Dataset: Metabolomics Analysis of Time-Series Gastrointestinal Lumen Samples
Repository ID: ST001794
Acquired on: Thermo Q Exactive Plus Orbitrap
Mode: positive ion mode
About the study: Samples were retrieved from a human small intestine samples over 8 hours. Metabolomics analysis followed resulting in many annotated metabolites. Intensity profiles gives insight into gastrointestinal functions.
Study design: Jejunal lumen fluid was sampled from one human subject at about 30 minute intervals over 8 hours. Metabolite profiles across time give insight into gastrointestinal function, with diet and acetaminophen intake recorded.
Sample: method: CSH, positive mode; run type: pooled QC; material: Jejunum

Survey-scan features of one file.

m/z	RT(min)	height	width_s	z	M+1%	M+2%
171.150	0.52	6.8e5	3	-	-	-
991.560	0.52	3.0e5	1	-	-	-
295.228	0.52	2.5e5	3	-	-	-
195.139	0.52	2.0e5	3	-	-	-
180.160	0.52	1.9e5	6	-	-	-
434.276	0.52	1.4e5	5	-	-	-
169.123	0.53	1.0e6	3	-	-	-
446.313	0.53	9.6e5	2	-	-	-
233.191	0.53	7.3e5	2	-	-	-
510.282	0.53	6.2e5	2	1	27	-
320.245	0.53	4.9e5	2	-	-	-
376.307	0.53	4.2e5	2	-	-	-
402.324	0.53	2.5e5	2	-	-	-
572.253	0.53	2.4e5	2	-	-	-
325.201	0.53	1.9e5	2	-	-	-
390.250	0.53	1.8e5	5	-	-	-
242.212	0.53	1.6e5	1	-	-	-
364.235	0.54	1.0e6	2	-	-	-
322.187	0.54	7.1e5	3	-	-	-
451.268	0.54	4.0e5	2	-	-	-
472.306	0.54	3.5e5	3	-	-	-
144.983	0.54	3.1e5	9	-	-	-
277.129	0.54	3.0e5	2	-	-	-
350.219	0.54	3.0e5	3	-	-	-
341.159	0.54	2.5e5	2	-	-	-
377.231	0.54	2.4e5	2	-	-	-
472.365	0.54	2.1e5	1	-	-	-
301.166	0.54	1.5e5	2	-	-	-
401.340	0.54	1.4e5	3	-	-	-
214.102	0.54	7.0e5	4	-	-	-
470.290	0.54	5.2e5	1	-	-	-
178.123	0.54	5.0e5	3	-	-	-
353.195	0.54	4.3e5	2	-	-	-
493.366	0.54	3.4e5	2	-	-	-
340.232	0.54	2.8e5	2	-	-	-
348.240	0.54	2.0e5	3	-	-	-
146.981	0.54	1.6e5	5	-	-	-
404.266	0.54	1.5e5	6	-	-	-
196.180	0.54	1.4e5	3	-	-	-
316.250	0.55	5.7e5	2	1	20	-
